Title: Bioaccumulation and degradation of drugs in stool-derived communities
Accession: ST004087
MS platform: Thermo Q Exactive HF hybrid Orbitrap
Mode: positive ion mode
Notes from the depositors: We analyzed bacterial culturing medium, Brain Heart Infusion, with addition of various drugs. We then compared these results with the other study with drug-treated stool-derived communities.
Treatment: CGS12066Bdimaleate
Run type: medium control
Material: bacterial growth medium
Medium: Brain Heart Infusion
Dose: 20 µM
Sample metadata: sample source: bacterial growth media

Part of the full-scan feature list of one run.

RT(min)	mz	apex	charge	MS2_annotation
1.09	150.078	6.6e6	1
1.11	195.149	5.4e6	1	C11H19N2O+
1.11	137.107	2.0e7	-	C8H13N2+
1.12	229.118	4.8e6	1
1.13	212.103	6.0e7	-	C9H14N3O3+
1.13	79.022	4.7e7	-
1.13	170.081	1.9e7	1	pyridoxine, C8H11NO3 [M+H]+
1.13	178.134	9.2e6	1	C10H16N3+
1.14	137.107	2.5e7	-	C8H13N2+
1.14	171.076	5.7e6	1
1.15	195.077	2.3e7	-	C9H11N2O3+
1.15	213.106	5.7e6	-
1.16	226.119	1.6e7	1	C10H16N3O3+
1.17	184.108	1.1e7	1	C8H14N3O2+
1.17	181.097	7.3e6	1	C9H13N2O2+
1.17	246.099	5.9e6	-
1.19	245.096	5.8e7	-	C10H17N2O3S+
1.19	137.107	3.8e7	1	C8H13N2+
1.19	290.153	5.6e6	1	C12H24N3O3S+
1.20	124.087	9.3e6	-	C6H10N3+
1.20	149.107	8.8e6	-	C9H13N2+
1.20	88.113	6.3e6	1
1.22	137.107	3.0e7	-	C8H13N2+
1.22	88.113	6.4e6	-
1.25	276.134	4.1e7	1	C14H18N3O3+
1.25	228.134	7.9e6	1	C10H18N3O3+
1.25	313.127	7.1e6	1	C14H16F3N4O+
1.25	259.108	4.8e6	1
1.26	79.022	3.7e7	-
1.26	124.087	1.0e7	-	C6H10N3+
1.27	86.060	1.1e7	1	C4H8NO+
1.27	147.077	9.5e6	1
1.29	206.103	1.5e7	1	C8H16NO5+
1.30	79.022	3.7e7	-
1.34	183.113	7.3e6	1
1.35	79.022	3.5e7	-
1.35	123.092	3.3e7	1	C7H11N2+
1.35	198.185	8.1e6	-
1.35	167.118	5.5e6	1	C9H15N2O+
1.38	118.087	8.8e6	1
1.39	227.103	2.7e7	1
1.40	124.087	1.1e7	-	C6H10N3+
1.40	135.092	8.5e6	1
1.40	427.256	7.4e6	1	C20H35N4O6+
1.40	163.133	6.5e6	-
1.40	234.085	6.1e6	-	C9H13N3NaO3+
1.40	88.113	5.8e6	-	C5H14N+
1.43	196.170	2.0e7	-	C12H22NO+
1.43	132.102	1.2e7	-	C6H14NO2+
1.43	124.087	1.1e7	-	C6H10N3+
1.45	212.103	6.4e7	1	C9H14N3O3+
1.45	158.081	2.9e7	1	C7H12NO3+
1.45	79.022	2.8e7	-
1.51	88.113	1.3e7	-	C5H14N+
1.52	184.064	3.3e7	1	C5H14NO4S+
1.52	245.096	3.1e7	-	C10H17N2O3S+
1.54	124.087	1.2e7	1	C6H10N3+
1.56	105.070	1.3e7	-	C8H9+
1.56	88.112	1.3e7	-	C5H14N+
1.57	136.062	5.8e7	-	C5H6N5+
1.57	79.022	2.6e7	-
1.57	226.119	1.2e7	1	C10H16N3O3+
1.58	319.119	4.7e6	1
1.59	109.076	2.2e7	1	C6H9N2+
1.59	94.066	4.9e6	1	C6H8N+
1.60	136.062	3.2e8	1	C5H6N5+
1.62	328.187	8.0e6	-	C15H26N3O5+
1.63	136.062	3.8e8	1	C5H6N5+
1.63	79.022	2.5e7	-
1.63	153.102	6.8e6	1	C8H13N2O+
1.63	243.134	6.6e7	1
1.63	137.065	2.1e7	1
1.63	378.189	1.2e7	1
1.63	137.059	6.9e6	1
1.64	105.070	2.9e7	1
1.64	122.097	2.2e7	1
1.64	485.261	1.1e7	1
1.64	194.165	7.9e6	1	C11H20N3+
1.64	222.113	4.9e6	1
1.65	137.065	1.8e7	-
1.67	219.080	1.8e7	1	C8H15N2O3S+
1.67	272.100	1.4e7	1
1.67	186.087	5.2e6	1	C7H12N3O3+
1.68	79.022	2.5e7	-
1.69	137.046	2.0e8	1
1.69	206.102	1.2e7	-	C8H16NO5+
1.69	74.097	6.4e6	1
1.69	164.082	3.2e7	1	C8H10N3O+
1.70	404.143	3.4e7	1
1.71	79.022	2.6e7	-
1.71	200.103	9.9e6	1	C8H14N3O3+
1.71	269.101	5.1e6	-
1.71	268.104	5.1e8	1
1.71	250.105	1.2e7	1
1.71	183.076	6.3e6	1
1.71	67.025	5.8e6	-
1.73	88.112	7.0e6	-
1.74	381.163	5.9e6	1
1.74	223.144	5.1e6	-	C12H19N2O2+
1.75	95.061	1.5e7	1
1.75	114.066	1.3e9	1	C4H8N3O+
1.75	227.125	3.0e8	1	C8H15N6O2+
1.75	115.070	5.7e7	1
1.75	115.063	1.4e7	1
1.75	84.081	9.9e6	-	C5H10N+
1.75	228.122	7.6e6	-
1.75	117.085	7.4e6	-
1.75	99.092	6.1e6	-	C5H11N2+
1.76	214.090	4.1e7	-
1.76	102.128	1.6e7	-	C6H16N+
1.76	129.102	1.5e7	1	C6H13N2O+
1.76	172.119	7.5e6	1	C6H14N5O+
1.77	86.097	1.1e7	1
1.77	84.081	1.1e7	1	C5H10N+
1.79	104.110	1.9e7	-
1.80	113.164	1.8e7	1
1.80	167.093	9.0e6	1
1.81	104.107	2.5e9	1	C5H14NO [M]+
1.81	105.111	1.4e8	1
1.81	167.118	4.7e6	1
1.82	188.128	4.8e6	1
1.82	104.405	5.1e6	-
1.83	88.112	9.0e6	1
1.84	139.087	5.8e6	1	C7H11N2O+
1.84	124.087	1.2e7	-	C6H10N3+
1.85	409.245	7.1e6	1	C20H33N4O5+
1.86	88.113	1.1e7	-
1.86	140.082	8.8e6	1
1.87	194.165	1.9e7	1	C11H20N3+
1.87	79.022	1.4e7	-
1.87	211.119	6.9e6	1	C9H15N4O2+
1.87	153.102	5.2e6	1	C8H13N2O+
1.89	166.073	1.6e7	1
1.89	124.087	1.4e7	1	C6H10N3+
1.89	132.102	1.1e7	-
1.89	358.270	9.9e6	1
1.89	602.265	7.4e6	1	C29H40N5O7S+
1.89	340.187	6.3e6	1
1.90	154.073	1.5e7	1	C5H7N5O [M+H]+
1.90	314.171	8.6e6	1	C14H24N3O5+
1.90	88.076	5.7e6	-
1.91	277.119	1.3e7	1
1.91	292.129	1.1e7	1	C14H18N3O4+
1.91	156.113	6.3e6	1	C7H14N3O+
1.92	85.133	4.5e7	1
1.92	279.171	1.9e7	1
1.93	229.118	8.5e7	1	C10H17N2O4+
1.93	457.230	1.6e7	1	C20H33N4O8+
1.93	174.113	8.9e6	1	C8H16NO3+
1.93	121.065	8.6e6	1	C8H9O+
1.94	124.087	1.1e7	-	C6H10N3+
1.95	316.129	2.1e7	-
1.95	74.072	2.0e7	1
1.95	376.223	1.5e7	1
1.96	183.113	1.3e7	1
1.97	255.171	1.4e7	1	C13H23N2O3+
1.97	209.129	9.8e6	1	C11H17N2O2+
1.97	126.066	5.1e6	1
1.98	74.072	4.2e7	1
1.98	70.066	1.7e7	1
1.98	194.165	1.4e7	1	C11H20N3+
1.98	90.092	5.0e6	-
1.99	130.098	2.6e8	1
1.99	251.150	2.5e8	1
1.99	112.087	2.7e7	1
1.99	70.066	2.3e7	1
1.99	131.101	1.4e7	-
1.99	344.255	1.3e7	1
1.99	289.155	8.9e6	1	C16H21N2O3+
1.99	211.144	7.5e6	1
2.00	84.081	6.8e6	1
2.00	127.123	1.6e7	1	C7H15N2+
2.01	496.277	4.4e7	1	C23H38N5O7+
2.01	317.135	9.9e6	-	C13H21N2O7+
2.01	237.123	5.8e6	1	C12H17N2O3+
2.02	308.172	1.8e7	1
2.02	84.081	6.6e6	-
2.02	112.051	4.8e7	1
2.02	180.150	6.8e6	1	C10H18N3+
2.03	245.186	1.5e8	1	C12H25N2O3+
2.03	356.229	5.3e6	1
2.03	86.097	5.1e6	1
2.03	124.087	4.8e6	-	C6H10N3+
2.04	473.276	3.4e7	1	C25H37N4O5+
2.04	342.239	1.1e7	1	diprotin A, C17H31N3O4 [M+H]+
2.04	197.129	5.1e6	1	C10H17N2O2+
2.04	74.061	3.2e7	1
2.04	889.482	1.5e7	1
2.05	74.061	3.2e7	1
2.05	285.135	2.3e7	1
2.05	265.155	7.7e6	1
2.05	318.218	6.1e6	1
2.06	237.135	7.7e6	1	C11H17N4O2+
2.08	269.107	1.5e7	1	C11H17N4O2S+
2.08	308.172	1.5e7	1
2.08	242.114	7.4e6	1	C10H16N3O4+
2.09	330.239	8.3e6	1
2.09	636.340	5.2e6	1	C34H46N5O7+
2.09	279.171	2.7e7	1
2.09	261.091	1.6e7	1	C10H17N2O4S+
2.09	318.181	6.2e6	1
2.10	505.302	1.1e7	1
2.11	427.292	2.3e7	1	C21H39N4O5+
2.11	137.046	7.5e6	1
2.11	263.142	6.7e6	1	C11H23N2O3S+
2.11	230.114	5.2e6	-
2.11	241.155	4.9e6	1	C12H21N2O3+
2.11	235.119	1.4e9	1
2.11	237.135	2.3e7	1	C11H17N4O2+
2.11	160.133	1.8e7	1	C8H18NO2+
2.11	236.116	1.7e7	-
2.11	469.231	9.6e6	1	C22H29N8O4+
2.11	661.404	7.0e6	1	C32H53N8O7+
2.13	627.350	2.5e7	1
2.13	111.044	2.1e7	1
2.13	328.223	9.9e6	1
2.14	270.193	7.4e7	1	C12H24N5O2+
2.14	60.056	1.6e7	-
2.14	116.082	1.2e7	1	C4H10N3O+
2.16	146.118	8.4e6	1	C7H16NO2+
2.17	491.287	3.1e7	1
2.17	231.113	1.3e7	1
2.17	79.022	8.3e6	-
2.18	439.292	1.7e7	1	C22H39N4O5+
2.18	316.223	5.0e6	1	C15H30N3O4+
2.18	195.113	4.8e6	-	C10H15N2O2+
2.18	242.186	5.3e7	1	C12H24N3O2+
2.18	362.208	5.0e6	1
2.20	152.057	1.2e8	1	C5H6N5O+
2.20	397.209	6.4e7	1	C18H29N4O6+
2.20	558.329	2.1e7	1
2.20	627.373	7.3e6	1
2.20	382.220	6.2e6	1
2.21	231.170	1.1e8	1	C11H23N2O3+
2.21	304.177	3.2e7	1
2.21	288.149	1.2e7	1
2.21	304.166	5.3e6	1
2.22	530.298	3.7e7	1	C27H40N5O6+
2.22	265.155	1.2e7	1	Valylphenylalanine, C14H20N2O3 [M+H]+
2.22	263.142	5.7e6	-
2.23	256.177	2.3e7	1	C11H22N5O2+
2.23	301.130	1.0e7	1	C15H17N4O3+
2.23	300.156	1.0e7	1	C13H22N3O5+
2.23	212.103	2.3e7	1	C9H14N3O3+
2.25	192.087	5.1e7	1	C7H14NO5+
2.25	295.165	5.5e6	1	C15H23N2O4+
2.25	217.097	6.5e6	1
2.26	254.161	1.0e9	1
2.26	255.159	1.3e7	-
2.26	63.540	1.2e7	-
2.26	195.113	9.8e6	1	C10H15N2O2+
2.26	393.223	8.2e6	1	C17H33N2O8+
2.26	63.541	7.9e6	-
2.26	279.138	6.0e6	1	C11H23N2O4S+
2.26	129.102	4.8e6	-
2.27	209.103	1.3e8	1	C9H13N4O2+
2.27	276.171	1.2e7	1	C15H22N3O2+
2.27	129.102	2.5e7	1
2.27	328.223	2.5e7	1
2.27	229.064	4.8e6	-
2.28	385.245	1.0e8	1	C18H33N4O5+
2.28	423.201	8.3e7	1
2.28	366.179	2.2e7	1
2.28	247.059	7.3e6	-
2.28	205.097	2.5e8	1
2.28	188.071	1.0e8	1
2.28	243.053	3.1e7	1
2.28	461.157	1.2e7	1
2.28	254.054	7.2e6	-
2.28	461.243	6.0e6	1
2.29	166.086	1.4e9	1	C9H12NO2+
2.29	120.081	4.2e8	1	C8H10N+
2.29	103.055	3.2e7	1
2.29	281.009	1.5e7	1
2.29	118.065	9.8e6	1
2.29	131.049	8.3e6	-	C9H7O+
2.29	149.060	6.8e6	-
2.29	107.049	5.7e6	-
2.29	167.083	4.9e6	-
2.30	241.998	8.4e7	1
2.30	293.161	7.8e6	1	C14H21N4O3+
2.30	445.033	7.7e6	1
2.30	228.171	1.8e7	1	C11H22N3O2+
2.30	122.925	1.4e7	-
2.30	292.117	1.0e7	1
2.30	325.960	6.3e6	-
2.32	208.014	6.0e7	1
2.32	291.975	7.7e6	-
2.32	132.102	2.0e9	1
2.32	86.097	3.8e8	1
2.32	263.139	9.1e6	1
2.32	133.099	7.0e6	-
2.34	226.155	1.1e8	1	C11H20N3O2+
2.34	87.100	1.2e7	-
2.35	229.155	1.9e8	1
2.35	320.172	1.1e7	1	C15H22N5O3+
2.36	267.111	1.4e7	1
2.36	340.163	5.5e6	1	C14H27KN3O4+
2.37	195.088	1.7e7	1	C8H11N4O2+
2.37	132.108	9.1e6	-
2.37	212.103	6.8e6	-	C9H14N3O3+
2.37	207.142	6.2e6	-
2.37	302.207	5.3e6	1
2.37	322.176	5.1e6	-
2.38	86.097	3.5e8	1
2.38	133.105	7.8e7	-
2.38	322.055	1.6e7	-	C10H13KN5O5+
2.38	148.097	1.4e7	-	C6H14NO3+
2.38	69.070	1.2e7	-
2.38	132.130	6.9e6	-
2.38	284.099	1.5e7	1	C10H14N5O5+
2.38	152.057	6.4e6	-
2.38	343.234	4.9e6	-
2.39	119.090	2.9e8	1
2.39	156.042	3.8e7	1
2.40	273.121	3.0e7	1
2.40	176.139	9.5e6	-
2.40	352.244	9.1e6	-
2.40	117.728	7.9e6	-
2.40	118.086	5.4e9	1
2.40	235.165	3.8e8	1
2.40	345.225	2.3e7	-
2.41	115.087	6.1e7	1	C5H11N2O+
2.41	693.429	5.3e6	1
2.42	228.146	2.0e7	1
2.42	217.155	3.7e7	1
2.42	288.192	3.4e7	1	C13H26N3O4+
2.43	576.351	4.7e7	1	C28H46N7O6+
2.43	730.360	3.0e7	1	C35H52N7O8S+
2.43	562.291	1.2e7	1	C24H44N5O8S+
2.43	208.181	4.7e6	-	C12H22N3+
2.44	150.058	4.9e8	1	Methionine, C5H11NO2S [M+H]+
2.44	133.032	8.7e7	1	C5H9O2S+
2.44	104.053	2.4e7	-	C4H10NS+
2.44	838.446	1.5e7	1
2.44	101.108	1.1e7	-
2.44	239.114	7.7e6	-	C10H15N4O3+
2.44	158.109	1.3e7	1
2.44	385.245	5.6e6	1	C18H33N4O5+
2.44	213.123	5.0e6	-	C10H17N2O3+
2.44	279.134	5.0e6	1
2.45	237.123	1.2e7	1	C12H17N2O3+
2.46	267.134	5.0e6	1	H-Thr-Phe-OH, C13H18N2O4 [M+H]+
2.47	652.403	1.0e8	1
2.47	138.055	3.2e7	1	C7H8NO2+
2.47	758.409	1.8e7	1	C37H56N7O10+
2.47	690.359	8.3e6	1
2.47	332.218	8.1e6	1
2.47	281.150	5.1e6	1	Val-Tyr, C14H20N2O4 [M+H]+
2.47	146.092	4.2e7	1
2.47	144.102	3.8e7	1	C7H14NO2+
2.47	247.111	1.0e7	1
2.48	674.385	2.6e7	1
2.48	223.108	6.9e6	1
2.48	330.060	5.6e6	1
2.49	215.139	3.0e7	1	C10H19N2O3+
2.49	200.139	2.6e7	1	C9H18N3O2+
2.49	203.139	2.2e7	1
2.50	140.068	6.2e6	1
2.51	72.081	1.9e7	-
2.51	214.130	3.3e7	1	C8H16N5O2+
2.51	226.045	6.5e6	1
2.52	90.977	5.4e7	1
2.52	298.025	2.4e7	1
2.52	294.939	1.4e7	1
2.52	230.038	9.1e6	1
2.52	430.914	8.5e6	1
2.52	182.081	8.3e6	1
2.52	366.013	6.5e6	1
2.53	118.086	2.6e8	1
2.53	226.952	1.2e8	1
2.53	162.050	9.0e7	1
2.53	72.081	4.9e7	1
2.53	158.964	2.8e7	1
2.53	362.926	1.5e7	1
2.53	64.016	1.4e7	1
2.53	119.090	1.4e7	1
2.53	86.060	5.1e6	-	C4H8NO+
2.55	158.093	9.3e6	1	C6H12N3O2+
2.55	258.156	6.0e6	1	C10H20N5O3+
2.55	242.001	5.5e6	1
2.55	309.989	4.9e6	1
2.55	160.035	2.1e7	1
2.55	174.014	1.7e7	1
2.55	70.066	1.1e7	1
2.55	165.131	7.4e6	-
2.56	116.071	4.0e8	1
2.56	162.113	7.8e7	1	C7H16NO3+
2.57	104.071	1.8e8	1	C4H10NO2+
2.57	87.044	3.5e7	1
2.57	189.123	3.5e7	1
2.57	86.060	3.1e7	1	C4H8NO+
2.57	130.086	1.6e7	1
2.57	455.214	1.2e7	1	C20H31N4O8+
2.57	105.074	7.8e6	1
2.57	233.150	7.6e6	1
2.57	211.105	6.8e6	1
2.57	203.053	1.7e7	1
2.57	70.066	1.5e7	1
2.57	508.252	8.3e6	1	C22H34N7O7+
